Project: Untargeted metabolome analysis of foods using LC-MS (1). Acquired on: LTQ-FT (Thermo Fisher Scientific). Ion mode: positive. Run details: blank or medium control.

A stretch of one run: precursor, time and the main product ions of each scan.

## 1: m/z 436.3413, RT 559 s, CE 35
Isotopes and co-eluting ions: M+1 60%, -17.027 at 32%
203.0964 / 2 | 347.1044 / 3 | 372.8613 / 3 | 391.0728 / 100

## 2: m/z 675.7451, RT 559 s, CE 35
644.5430 / 100 | 658.9383 / 18 | 666.6029 / 57

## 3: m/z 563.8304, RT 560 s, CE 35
536.8956 / 100

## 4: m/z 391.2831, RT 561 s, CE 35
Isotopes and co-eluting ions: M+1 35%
149.0585 / 100 | 150.0718 / 51 | 261.8079 / 54 | 278.8051 / 51 | 279.9448 / 31 | 291.9555 / 8
302.7139 / 12 | 333.8394 / 29 | 346.2724 / 27 | 350.6694 / 14 | 374.1696 / 34 | 374.7878 / 25
380.2491 / 8 | 382.6870 / 44

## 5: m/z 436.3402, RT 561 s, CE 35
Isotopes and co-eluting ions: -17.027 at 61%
247.1808 / 2 | 259.8706 / 4 | 356.9632 / 1 | 388.8999 / 1 | 390.2706 / 22 | 391.0487 / 100
395.9337 / 6 | 406.9124 / 8 | 412.7485 / 3 | 417.7330 / 10 | 419.1997 / 14

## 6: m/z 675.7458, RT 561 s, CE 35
254.8024 / 37 | 263.7953 / 27 | 640.2769 / 47 | 659.0390 / 38 | 660.8265 / 65 | 668.9927 / 100

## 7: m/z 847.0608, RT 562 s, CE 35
514.1176 / 7 | 547.4506 / 28 | 767.4438 / 100

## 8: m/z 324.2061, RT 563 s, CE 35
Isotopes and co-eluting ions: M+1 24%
212.0584 / 2 | 268.2110 / 100 | 279.0714 / 2

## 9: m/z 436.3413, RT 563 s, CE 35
148.9344 / 6 | 167.1537 / 4 | 235.2126 / 2 | 278.9223 / 9 | 330.0025 / 3 | 335.1598 / 5
390.3082 / 19 | 391.1106 / 100 | 412.9530 / 2 | 426.7164 / 5 | 427.4765 / 7

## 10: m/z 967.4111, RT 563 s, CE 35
594.9824 / 8 | 904.4525 / 15 | 949.1111 / 100 | 957.9930 / 31 | 960.7478 / 67

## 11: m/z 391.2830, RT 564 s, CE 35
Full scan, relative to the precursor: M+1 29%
148.9374 / 100 | 149.8391 / 74 | 166.9113 / 33 | 168.0901 / 5 | 174.9494 / 6 | 260.9441 / 27
261.9695 / 34 | 274.8820 / 16 | 278.9369 / 37 | 280.0543 / 82 | 302.9342 / 8 | 332.9358 / 39
347.2252 / 16 | 349.1842 / 6 | 351.1638 / 17 | 355.3339 / 5 | 364.3316 / 5 | 368.2430 / 8
374.2495 / 5 | 374.8573 / 5 | 376.2185 / 15 | 377.8777 / 29

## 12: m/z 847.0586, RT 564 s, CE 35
732.9566 / 100 | 756.6341 / 65

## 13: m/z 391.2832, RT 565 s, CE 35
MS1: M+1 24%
149.0597 / 76 | 149.8927 / 42 | 167.8315 / 27 | 196.1082 / 3 | 278.9075 / 49 | 279.9630 / 100
316.3906 / 9 | 351.0156 / 17 | 362.3784 / 14 | 370.2675 / 9 | 374.3601 / 4

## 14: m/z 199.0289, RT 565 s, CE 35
64.8854 / 3 | 70.9174 / 2 | 78.9789 / 4 | 82.0282 / 7 | 83.0810 / 8 | 84.1045 / 6
86.0110 / 16 | 99.9272 / 4 | 107.0791 / 4 | 111.0065 / 10 | 113.9934 / 6 | 126.0067 / 6
133.1361 / 3 | 138.8486 / 7 | 140.1823 / 2 | 142.1063 / 12 | 157.8726 / 100 | 162.9307 / 9
171.2131 / 5 | 180.1868 / 8 | 180.9379 / 42 | 182.1236 / 7

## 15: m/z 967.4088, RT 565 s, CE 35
879.5998 / 11 | 933.9476 / 54 | 943.9977 / 100 | 948.5823 / 33 | 957.7392 / 41 | 963.1152 / 35

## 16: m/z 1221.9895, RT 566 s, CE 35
766.7583 / 3 | 779.7753 / 4 | 875.3561 / 19 | 878.1592 / 60 | 958.2499 / 3 | 978.1838 / 56
978.9727 / 3 | 990.0679 / 26 | 1069.9775 / 9 | 1089.9860 / 100

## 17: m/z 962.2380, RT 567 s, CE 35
489.1786 / 19 | 757.2344 / 22 | 953.7130 / 100

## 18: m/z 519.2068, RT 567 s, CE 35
281.0646 / 100 | 503.1816 / 84

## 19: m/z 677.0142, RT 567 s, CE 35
501.2978 / 37 | 611.3192 / 21 | 644.8513 / 100 | 658.7385 / 32

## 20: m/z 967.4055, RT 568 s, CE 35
399.2455 / 12 | 786.2951 / 16 | 879.5317 / 34 | 946.9843 / 16 | 949.5075 / 100 | 958.5174 / 37

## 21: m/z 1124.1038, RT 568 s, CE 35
668.4305 / 64 | 992.2460 / 100

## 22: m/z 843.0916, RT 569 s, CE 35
372.4469 / 100 | 666.8560 / 50 | 838.4600 / 94

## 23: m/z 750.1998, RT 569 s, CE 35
242.5667 / 97 | 277.1087 / 100

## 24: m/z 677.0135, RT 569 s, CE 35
529.5772 / 54 | 588.4351 / 24 | 632.6757 / 100

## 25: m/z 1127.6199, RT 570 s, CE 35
1012.0338 / 100

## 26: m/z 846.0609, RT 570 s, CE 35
661.7750 / 64 | 806.4968 / 49 | 825.5154 / 34 | 828.3660 / 100

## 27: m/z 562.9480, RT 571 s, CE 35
347.1203 / 100 | 444.3019 / 47 | 493.4584 / 30 | 521.7844 / 89 | 542.2612 / 40 | 543.9510 / 31
544.8346 / 42

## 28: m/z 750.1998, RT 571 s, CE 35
340.9875 / 37 | 690.7429 / 100 | 696.4127 / 25 | 703.8734 / 35 | 729.3896 / 91

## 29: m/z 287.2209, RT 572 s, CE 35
122.8304 / 14 | 156.8856 / 7 | 163.1802 / 12 | 174.8273 / 30 | 177.0911 / 13 | 186.8155 / 37
189.0251 / 26 | 212.8867 / 46 | 227.0721 / 38 | 267.0271 / 82 | 269.1255 / 100 | 271.8458 / 8

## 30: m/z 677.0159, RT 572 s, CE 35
288.0090 / 14 | 435.7416 / 48 | 623.4316 / 83 | 631.0098 / 9 | 654.1734 / 100 | 658.4653 / 87
659.8842 / 35 | 661.2396 / 7
